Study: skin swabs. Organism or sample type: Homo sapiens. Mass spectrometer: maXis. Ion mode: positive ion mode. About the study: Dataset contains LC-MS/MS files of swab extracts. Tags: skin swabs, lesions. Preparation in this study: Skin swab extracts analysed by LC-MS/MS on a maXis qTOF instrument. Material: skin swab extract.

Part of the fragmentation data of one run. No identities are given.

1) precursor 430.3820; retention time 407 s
high, >30%: 311.293 430.387
mid, 5-30%: 89.058 133.086 312.295 329.185
low, <5%: 177.112 178.116 188.099 221.141 283.187 311.335 313.292 329.687 330.194 333.194 340.203 428.769

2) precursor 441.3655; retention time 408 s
high, >30%: 423.361 441.369
mid, 5-30%: 95.083 109.104 121.099 133.083 173.072 177.108 189.171 191.177 203.174 205.160 217.195 219.175 315.153 351.201 407.087 424.374

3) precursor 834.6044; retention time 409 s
high, >30%: 834.612
mid, 5-30%: 89.057 131.069 133.081 134.082 143.106 225.875 458.067 468.274 486.328 511.372 587.953 590.299 609.401 631.042 751.526 831.502 832.494

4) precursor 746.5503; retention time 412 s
high, >30%: 746.560
mid, 5-30%: 133.084 177.091 287.716 297.172 300.183 309.278 327.199 373.240 503.305 547.328 665.448 685.511 686.494 719.498 743.403 743.445 744.475

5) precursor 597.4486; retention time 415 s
high, >30%: 133.083 415.254 515.384
mid, 5-30%: 89.060 146.083 161.114 177.110 196.040 235.159 284.186 313.743 359.163 376.755 416.254 578.471 594.369 595.367 595.394

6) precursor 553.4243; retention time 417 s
high, >30%: 133.081 169.187 177.110 189.149 221.137 261.125 296.295 310.220 325.205 327.200 371.223 521.397 550.330 550.625 551.328 551.638
mid, 5-30%: 212.146 471.366

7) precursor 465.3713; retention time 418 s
high, >30%: 283.176
mid, 5-30%: 89.058 127.159 133.083 133.107 140.092 177.115 213.215 221.140 227.195 239.147 284.179 297.078 360.204 362.244 421.337 463.306
low, <5%: 361.236

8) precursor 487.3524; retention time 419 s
high, >30%: 485.307 487.357
mid, 5-30%: 296.292
low, <5%: 89.057 125.022 125.136 178.107 263.179 265.246 284.188 335.218 362.786 415.260 433.213 447.261 456.342 467.314 470.335

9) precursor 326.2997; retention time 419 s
high, >30%: 80.947 110.105 111.112 185.075 195.211 269.109 308.293 324.129
mid, 5-30%: 324.325

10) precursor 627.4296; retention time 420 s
high, >30%: 325.212
mid, 5-30%: 326.215 366.238
low, <5%: 323.196 327.221 343.222 344.223 367.246 625.504

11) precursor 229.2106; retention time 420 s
high, >30%: 229.214
mid, 5-30%: 85.098 89.056 103.073
low, <5%: 86.101 97.062 97.099 101.054 109.090 109.107 117.088 143.108 157.042 177.161 181.161 189.111 191.177 211.205

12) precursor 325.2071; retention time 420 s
high, >30%: 325.211
mid, 5-30%: 127.107 137.127 173.132 195.115 242.191 285.163 285.274 307.256 308.204 308.267 323.246
low, <5%: 283.259 306.253

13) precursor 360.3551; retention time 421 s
high, >30%: 360.360
mid, 5-30%: 201.146 268.294 269.300 296.288 327.247 358.342
low, <5%: 91.051 127.111 140.069 152.097 257.222 301.133 307.300 325.286 328.255 350.292 358.200

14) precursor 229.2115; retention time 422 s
high, >30%: 75.041 85.106 97.099 101.059 103.072 117.087 149.130 156.967 159.115 159.133 163.130 173.153 186.957 209.188
mid, 5-30%: 95.084 211.211

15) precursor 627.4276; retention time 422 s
high, >30%: 103.075 154.055 171.172 185.188 209.074 228.116 229.213 273.242 287.257 325.213 443.241 591.387 625.483 625.527
mid, 5-30%: 105.086 127.151 285.133 420.221

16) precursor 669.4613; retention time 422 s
high, >30%: 367.242
mid, 5-30%: 89.057 127.155 128.164 185.187 213.073 229.218 243.234 257.236 299.195 321.124 368.242 371.105 404.208 545.388 652.873 667.399 669.459

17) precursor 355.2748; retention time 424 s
high, >30%: 355.280
mid, 5-30%: 331.299 332.305
low, <5%: 97.019 99.063 113.068 117.068 228.115 249.141 251.044 252.277 295.282 299.272 313.207 313.290 320.046 333.306 353.241

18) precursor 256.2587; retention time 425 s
high, >30%: 256.261
low, <5%: 115.073 153.987 184.110 238.214 239.149

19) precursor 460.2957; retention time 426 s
high, >30%: 133.070 458.280 460.294
mid, 5-30%: 85.100 89.058 133.082 136.119 149.127 175.137 177.117 203.179 225.169 281.043 371.099 439.357 440.353 457.804 458.363

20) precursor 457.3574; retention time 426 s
high, >30%: 133.081 340.715 351.196 439.356 440.361 457.360
mid, 5-30%: 99.041 108.089 113.136 165.087 199.123 205.155 210.111 282.201 362.216 381.361 423.313 439.404

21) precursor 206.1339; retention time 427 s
high, >30%: 206.137
mid, 5-30%: 170.113 188.126

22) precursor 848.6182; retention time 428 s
high, >30%: 848.622
mid, 5-30%: 117.090 133.087 177.114 265.159 480.070 517.249 563.962 675.984 691.459 717.457 737.991 752.383 793.544 804.506 807.995 845.553 846.628

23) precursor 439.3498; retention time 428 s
high, >30%: 191.178 205.193 439.356
mid, 5-30%: 133.095 163.144 189.162 192.181 201.162 203.181 206.144 235.168 247.170 249.180 261.183 289.215 437.305
low, <5%: 123.118 231.206

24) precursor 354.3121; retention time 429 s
high, >30%: 331.301 354.314
mid, 5-30%: 113.076 114.074 131.084 147.079 153.160 203.017 228.124 269.843 310.260 312.272 313.290 315.306 321.315 329.088 332.310 352.374

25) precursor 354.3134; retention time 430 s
high, >30%: 331.298
mid, 5-30%: 101.037 102.039 113.079 127.091 137.128 199.021 206.001 215.041 221.085 296.016 297.124 311.145 313.288 330.155 331.408 332.304 352.382

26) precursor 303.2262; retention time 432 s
high, >30%: 109.098 201.159 247.168 257.223
mid, 5-30%: 83.079 121.098 123.112 124.116 145.100 147.114 175.145 187.141 219.135 227.175 229.158 231.868 285.219 286.222

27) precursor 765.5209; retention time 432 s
high, >30%: 115.076 385.257 762.623 763.520
mid, 5-30%: 133.088 177.107 183.176 267.144 311.198 421.213 422.225 642.945 683.241 707.511 718.785 730.239 739.459 762.507

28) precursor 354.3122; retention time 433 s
high, >30%: 331.303
mid, 5-30%: 87.038 99.060 103.055 113.070 176.979 217.038 292.232 296.292 311.128 313.293 329.153 331.209 332.301 335.206 337.182 349.319 352.338

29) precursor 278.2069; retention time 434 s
high, >30%: 166.085 278.209
mid, 5-30%: 151.062
low, <5%: 147.111 152.060 165.078 167.088 170.169 184.174 206.118 213.078 231.114 233.133 234.115 237.215

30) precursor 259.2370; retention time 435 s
high, >30%: 259.240
mid, 5-30%: 95.086 109.100 123.114 135.118 149.132 163.146 177.162 203.180
low, <5%: 97.099 139.145 147.112 164.150 164.169 189.164 204.177 204.193 217.188

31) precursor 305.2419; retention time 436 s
high, >30%: 305.245
mid, 5-30%: 95.083 109.100 163.143 259.239
low, <5%: 83.099 96.090 97.097 107.083 122.101 135.115 177.160 189.166 203.181 217.189 257.226 287.235 294.105

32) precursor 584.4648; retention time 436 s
high, >30%: 133.085 371.227 584.472
mid, 5-30%: 103.070 131.067 171.168 177.107 185.187 221.131 221.167 228.110 229.211 409.281 501.380 511.258 567.440 581.365 582.377

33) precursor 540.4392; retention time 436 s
high, >30%: 133.083 327.199 540.444
mid, 5-30%: 89.056 177.111 250.178 328.204 329.200 497.361 498.356 523.420 524.419
low, <5%: 134.088 138.095 171.175 243.229 283.176 499.363

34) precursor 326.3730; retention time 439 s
high, >30%: 326.376
low, <5%: 97.097 155.142 177.170 232.212 260.256 265.120 285.282 324.269 324.286

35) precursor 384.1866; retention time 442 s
high, >30%: 384.191
mid, 5-30%: 80.947 116.043 172.100 185.009 209.005 232.808 235.128 272.066 273.088 284.123 381.303 382.208 382.259 382.328 382.403
low, <5%: 99.064 324.216

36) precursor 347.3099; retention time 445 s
high, >30%: 89.058 151.095 305.245 347.312
mid, 5-30%: 97.099 133.084 152.099 259.239 260.245 287.234 306.247
low, <5%: 85.101 99.114 107.069 177.162 178.162 285.276 307.251

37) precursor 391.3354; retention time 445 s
high, >30%: 195.121 391.341
mid, 5-30%: 89.058 133.083 177.110 347.310
low, <5%: 107.070 111.114 112.120 113.133 134.090 141.161 151.096 196.125 241.247 285.275 329.299 389.265

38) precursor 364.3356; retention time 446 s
high, >30%: 347.314
mid, 5-30%: 89.058 133.081 151.094 303.283 348.316
low, <5%: 89.078 111.114 112.110 127.151 141.170 152.096 177.166 197.222 259.240 286.282 349.329 364.335

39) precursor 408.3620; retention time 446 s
high, >30%: 391.340
mid, 5-30%: 89.058 133.083 151.096 177.109 195.119 347.313 348.317 392.342
low, <5%: 87.078 130.085 145.100 171.023 198.229 230.997 285.274 344.207 408.363

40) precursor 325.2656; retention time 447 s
high, >30%: 325.270
low, <5%: 115.051 130.121 135.112 263.155 271.243 285.126 289.258 296.326 308.288 315.041

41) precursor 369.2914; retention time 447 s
high, >30%: 369.296
mid, 5-30%: 327.226 328.233 345.233 367.282
low, <5%: 95.083 147.115 193.189 225.125 263.181 277.261 309.234 324.329 328.187 329.234 337.839 346.251 347.246

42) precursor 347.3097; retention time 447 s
high, >30%: 259.243 305.247
mid, 5-30%: 89.058 149.132 151.095 163.147 177.162 287.235 306.249
low, <5%: 111.099 133.087 161.131 181.122 203.173 260.243 261.249 269.228 288.238

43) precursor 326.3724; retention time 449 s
high, >30%: 326.376
low, <5%: 133.965 181.110 243.098 255.210 256.268 261.844 262.915 266.139 308.301

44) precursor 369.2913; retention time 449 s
high, >30%: 369.296
mid, 5-30%: 100.073 161.113 170.150 229.112 259.173 294.287 297.216 324.042 324.321 327.236 351.210 351.268 367.274
low, <5%: 227.052 335.253 347.240 352.288

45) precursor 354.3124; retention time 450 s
high, >30%: 331.298 354.315
mid, 5-30%: 127.094 137.129 186.946 201.051 211.180 233.115 266.240 295.276 296.289 313.289 314.291 331.256 332.305 333.303 336.300 352.394

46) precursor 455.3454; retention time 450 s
high, >30%: 109.097 123.114 125.099 133.097 161.131 181.119 188.129 189.124 191.113 203.175 205.199 287.201 332.190 339.315 397.305 410.936 413.185 434.166

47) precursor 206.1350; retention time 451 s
high, >30%: 206.139
mid, 5-30%: 102.064 170.116 188.125

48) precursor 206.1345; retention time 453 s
high, >30%: 206.137
mid, 5-30%: 93.073 102.053 103.059 103.072 170.112 171.118 188.129 189.127
low, <5%: 81.061

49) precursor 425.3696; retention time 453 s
high, >30%: 95.091 133.098 191.178 205.192 217.194 218.196 300.248 407.368 408.371 423.278 425.373
mid, 5-30%: 125.058 149.095 162.136 205.163 233.090 256.222 408.332

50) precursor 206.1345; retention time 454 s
high, >30%: 206.138
mid, 5-30%: 76.073 109.099 121.098 123.119 143.108 147.078 149.127 188.140
low, <5%: 103.050 165.043 188.113

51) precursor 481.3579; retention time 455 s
high, >30%: 481.360
mid, 5-30%: 109.064 165.162 177.148 193.098 221.153 239.226 253.058 279.257 282.272 284.169 300.129 403.159 445.231 458.206 478.281 478.318 479.342

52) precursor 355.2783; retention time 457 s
high, >30%: 331.297 355.282
mid, 5-30%: 117.071 131.085 155.140 313.289 314.294 332.302
low, <5%: 85.098 95.083 101.038 111.061 114.080 123.122 173.137 295.272 333.298 336.310

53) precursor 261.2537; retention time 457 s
high, >30%: 91.053 95.081 96.084 109.098 111.113 123.115 135.115 137.120 137.138 149.131 151.141 151.159 151.193 165.157 177.159 191.176 205.187 259.244

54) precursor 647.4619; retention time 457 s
high, >30%: 647.466
low, <5%: 89.047 101.050 133.080 144.072 221.130 229.212 247.043 265.170 268.097 313.306 375.212 395.281 569.327 639.440 644.594 645.388 645.456

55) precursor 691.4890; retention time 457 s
high, >30%: 691.493
mid, 5-30%: 103.072 185.184 225.036 228.123 291.224 321.249 343.768 363.282 376.253 446.229 461.235 475.289 483.932 629.399 673.539 689.424 689.477

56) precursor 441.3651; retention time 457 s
high, >30%: 188.124 425.369 441.372
mid, 5-30%: 95.082 105.071 116.968 133.085 203.178 206.134 217.188 249.226 296.295 297.287 423.321 426.355 426.383 439.315 439.354

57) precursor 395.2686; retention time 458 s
high, >30%: 107.048 152.997 173.115 186.035 199.063 206.886 211.075 229.171 235.149 271.149 313.169 333.312 349.192 349.240 376.160 393.203
mid, 5-30%: 324.142 392.187

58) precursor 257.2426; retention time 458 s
high, >30%: 257.244
mid, 5-30%: 85.100 90.060 95.082 97.098 113.131 121.100 163.151 186.105 201.180 239.229
low, <5%: 103.069 219.199 231.115

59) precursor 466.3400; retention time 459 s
high, >30%: 466.344
mid, 5-30%: 117.085 141.160 157.115 167.176 175.131 206.197 299.818 326.720 442.235 450.817
low, <5%: 149.045 185.186 239.147 303.966 326.991 343.204 439.278

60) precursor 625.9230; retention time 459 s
high, >30%: 623.409
mid, 5-30%: 171.171 191.127 201.086 228.113 284.187 296.199 303.154 361.997 405.210 475.333 541.034 561.357 569.393 623.066 623.895 623.939 625.931
